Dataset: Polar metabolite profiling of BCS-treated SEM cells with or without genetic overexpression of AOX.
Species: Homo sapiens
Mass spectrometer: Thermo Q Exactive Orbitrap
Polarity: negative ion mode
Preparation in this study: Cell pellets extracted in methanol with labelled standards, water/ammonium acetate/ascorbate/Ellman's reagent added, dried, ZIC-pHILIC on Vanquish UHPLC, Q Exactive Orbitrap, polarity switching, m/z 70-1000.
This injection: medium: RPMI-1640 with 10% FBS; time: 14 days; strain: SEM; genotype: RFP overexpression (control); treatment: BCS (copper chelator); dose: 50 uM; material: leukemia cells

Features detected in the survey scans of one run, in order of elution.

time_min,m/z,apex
18.63,74.968,1.7e5
18.63,320.843,1.6e5
18.63,98.949,6.5e4
18.65,95.986,1.3e6
18.65,358.799,8.3e5
18.65,118.958,4.9e5
18.65,414.766,3.6e5
18.65,496.711,3.0e5
18.65,200.903,2.1e5
18.65,162.948,1.5e5
18.65,416.764,1.3e5
18.65,618.652,1.1e5
18.65,338.816,1.1e5
18.65,596.668,7.9e4
18.65,141.974,7.9e4
18.65,119.002,7.3e4
18.65,580.694,6.5e4
18.65,220.147,6.4e4
18.65,318.864,6.2e4
18.68,154.915,1.3e6
18.68,139.975,1.1e6
18.68,97.984,9.4e4
18.68,114.980,9.0e4
18.68,117.963,8.4e4
18.68,240.857,6.3e4
18.68,216.916,6.1e4
18.68,210.882,5.9e4
18.68,196.926,5.8e4
18.70,292.827,9.9e5
18.70,336.818,3.5e5
18.70,376.771,1.7e5
18.70,436.773,1.0e5
18.70,634.626,9.7e4
18.70,552.677,8.0e4
18.70,298.861,6.9e4
18.70,458.755,5.9e4
18.70,177.931,8.0e4
18.70,172.917,7.7e4
18.73,244.906,9.2e5
18.73,326.851,6.4e5
18.73,382.818,3.5e5
18.73,87.045,3.3e5
18.73,448.789,2.5e5
18.73,156.913,1.8e5
18.73,504.756,9.1e4
18.73,384.816,7.5e4
18.75,474.729,7.6e4
18.76,115.076,7.0e5
18.76,374.773,5.3e5
18.76,294.826,2.8e5
18.76,430.740,2.1e5
18.76,512.685,1.8e5
18.76,116.928,1.3e5
18.76,514.683,8.2e4
18.78,432.738,8.1e4
18.88,244.906,4.3e5
18.88,326.852,3.3e5
18.88,366.844,1.7e5
18.88,382.818,1.6e5
18.88,448.790,1.3e5
18.91,121.029,5.5e5
18.96,244.906,1.6e5
18.96,448.790,6.8e4
18.96,366.844,6.8e4
18.99,99.009,2.1e5
19.04,162.960,3.2e5
19.04,101.061,3.1e5
19.04,244.906,2.8e5
19.04,310.877,1.4e5
19.04,382.818,1.2e5
19.04,448.789,8.8e4
19.04,432.816,6.3e4
19.09,122.967,4.3e5
19.09,326.852,1.9e5
19.09,166.957,1.2e5
19.12,116.928,2.6e5
19.17,310.877,1.2e5
19.17,366.844,1.2e5
19.17,350.870,9.0e4
19.17,294.903,7.4e4
19.17,432.816,7.1e4
19.17,416.842,7.0e4
19.20,99.009,1.9e5
19.22,121.029,5.9e5
19.41,75.009,2.1e5
19.46,121.029,6.0e5
19.59,400.868,7.0e4
19.64,115.076,6.5e5
19.72,115.040,2.3e5
19.77,228.932,1.8e5
19.77,294.903,1.5e5
19.77,334.896,1.4e5
19.77,400.868,1.3e5
19.77,416.842,7.4e4
